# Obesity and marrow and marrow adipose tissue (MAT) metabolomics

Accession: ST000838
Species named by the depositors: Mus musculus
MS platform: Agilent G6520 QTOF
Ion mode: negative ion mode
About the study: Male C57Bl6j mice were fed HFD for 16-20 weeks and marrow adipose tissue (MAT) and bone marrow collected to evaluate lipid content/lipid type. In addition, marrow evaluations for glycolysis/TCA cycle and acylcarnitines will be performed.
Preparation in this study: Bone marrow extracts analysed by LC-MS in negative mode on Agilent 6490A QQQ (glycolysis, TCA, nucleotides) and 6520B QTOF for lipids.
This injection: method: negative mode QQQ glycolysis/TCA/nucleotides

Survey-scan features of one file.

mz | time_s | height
115.078 | 420 | 1.9e3
215.096 | 421 | 2.0e3
245.106 | 426 | 3.8e3
127.079 | 426 | 1.9e3
195.908 | 429 | 1.9e3
143.073 | 435 | 1.7e3
327.022 | 452 | 1.9e3
194.908 | 454 | 1.0e4
121.032 | 455 | 4.9e3
272.886 | 456 | 6.1e3
129.058 | 465 | 1.7e3
284.271 | 466 | 2.0e3
327.026 | 466 | 1.7e3
250.042 | 489 | 1.7e3
356.999 | 500 | 1.8e3
247.044 | 501 | 2.3e4
330.923 | 501 | 2.6e3
312.912 | 502 | 4.0e3
314.910 | 502 | 1.8e3
347.091 | 502 | 1.7e3
248.047 | 504 | 3.3e3
329.097 | 504 | 2.0e3
241.220 | 570 | 1.7e3
227.204 | 584 | 1.9e3
331.104 | 601 | 1.8e3
329.096 | 621 | 1.8e3
312.913 | 622 | 2.2e3
331.105 | 625 | 1.7e3
292.895 | 647 | 1.8e3
274.055 | 694 | 5.3e3
288.071 | 694 | 2.0e3
461.274 | 696 | 1.9e3
248.976 | 697 | 2.0e5
316.067 | 700 | 2.2e3
249.978 | 704 | 6.3e3
341.036 | 708 | 1.7e3
331.107 | 719 | 2.5e3
276.053 | 728 | 2.2e3
488.275 | 757 | 1.9e3
250.984 | 772 | 2.2e3
339.037 | 777 | 3.7e3
329.097 | 783 | 2.2e3
304.066 | 789 | 1.9e3
132.870 | 790 | 1.7e3
326.025 | 792 | 2.0e3
388.136 | 794 | 3.5e3
329.095 | 799 | 1.9e3
325.179 | 799 | 1.7e3
331.108 | 800 | 2.6e3
276.053 | 800 | 2.3e3
345.094 | 802 | 5.8e3
238.981 | 804 | 2.3e3
325.023 | 809 | 8.8e3
347.092 | 813 | 2.8e3
517.279 | 813 | 2.1e3
250.985 | 815 | 2.2e3
515.286 | 817 | 2.6e3
327.021 | 822 | 4.3e3
389.126 | 824 | 2.1e3
248.047 | 825 | 2.1e3
329.097 | 827 | 2.2e3
531.293 | 833 | 1.9e3
197.810 | 837 | 1.0e4
513.302 | 839 | 2.1e3
444.246 | 839 | 1.7e3
199.807 | 848 | 5.3e3
527.282 | 848 | 1.7e3
314.909 | 849 | 1.7e3
502.259 | 850 | 2.1e3
195.813 | 854 | 7.2e3
317.098 | 857 | 2.1e3
531.298 | 863 | 2.0e3
195.037 | 863 | 1.7e3
346.879 | 873 | 2.1e3
250.984 | 877 | 2.5e3
290.910 | 877 | 2.3e3
517.283 | 877 | 2.3e3
288.913 | 886 | 1.1e4
174.957 | 887 | 5.5e3
515.288 | 887 | 3.5e3
160.844 | 888 | 9.3e3
470.261 | 888 | 5.4e3
164.838 | 888 | 3.2e3
486.257 | 888 | 2.4e3
530.308 | 890 | 1.8e3
663.350 | 890 | 1.8e3
502.263 | 891 | 1.9e3
289.912 | 892 | 1.8e3
471.262 | 895 | 1.7e3
331.108 | 898 | 2.2e3
212.932 | 908 | 2.1e3
188.984 | 911 | 3.7e3
347.093 | 912 | 2.4e3
504.288 | 917 | 2.1e3
490.283 | 918 | 1.7e3
501.270 | 920 | 3.1e3
250.984 | 922 | 2.1e3
317.098 | 922 | 1.8e3
268.905 | 924 | 2.6e3
517.283 | 926 | 2.6e3
